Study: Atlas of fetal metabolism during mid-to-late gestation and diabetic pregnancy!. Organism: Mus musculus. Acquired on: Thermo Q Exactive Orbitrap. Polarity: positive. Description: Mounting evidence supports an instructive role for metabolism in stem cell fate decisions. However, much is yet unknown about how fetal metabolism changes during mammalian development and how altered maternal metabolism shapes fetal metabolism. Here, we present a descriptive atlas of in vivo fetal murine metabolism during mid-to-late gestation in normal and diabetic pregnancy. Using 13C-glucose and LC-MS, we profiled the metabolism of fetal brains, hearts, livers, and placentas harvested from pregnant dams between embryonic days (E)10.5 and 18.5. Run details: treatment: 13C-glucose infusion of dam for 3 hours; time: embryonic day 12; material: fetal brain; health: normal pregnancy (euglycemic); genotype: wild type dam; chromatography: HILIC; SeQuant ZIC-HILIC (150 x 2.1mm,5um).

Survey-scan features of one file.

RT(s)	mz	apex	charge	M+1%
333	733.2504	2.0e4	-	-
333	164.0731	2.0e4	-	-
333	373.1693	2.0e4	-	-
333	172.0360	1.8e4	-	-
333	198.1115	1.7e4	-	-
333	198.1227	1.7e4	-	-
333	422.1806	1.7e4	-	-
333	100.0393	1.5e4	-	-
333	118.1092	1.4e4	-	-
333	151.1110	1.2e4	-	-
333	213.0633	1.2e4	-	-
337	267.0571	2.1e5	1	10
337	341.1720	2.1e5	1	15
337	194.1013	2.0e5	1	7
337	269.1340	7.3e4	-	-
337	352.1693	6.3e4	-	-
337	84.0810	5.8e4	-	-
337	212.0533	3.8e4	-	-
337	478.1439	3.0e4	-	-
337	329.0029	2.5e4	-	-
337	368.2155	2.5e4	-	-
337	300.1896	2.4e4	-	-
337	212.1369	2.4e4	-	-
337	170.0673	2.4e4	-	-
337	262.0883	2.0e4	-	-
337	283.0310	1.9e4	-	-
337	325.1585	1.8e4	-	-
337	247.1275	1.5e4	-	-
337	435.2058	1.5e4	-	-
337	131.0828	1.5e4	-	-
337	99.0552	1.1e4	-	-
340	257.0728	9.1e4	-	-
340	119.0830	8.4e4	-	-
340	216.1219	6.9e4	-	-
340	235.0912	5.2e4	-	-
340	281.1340	3.5e4	-	-
340	162.0493	3.2e4	-	-
340	255.1187	3.2e4	-	-
340	273.0467	2.9e4	-	-
340	145.0965	2.2e4	-	-
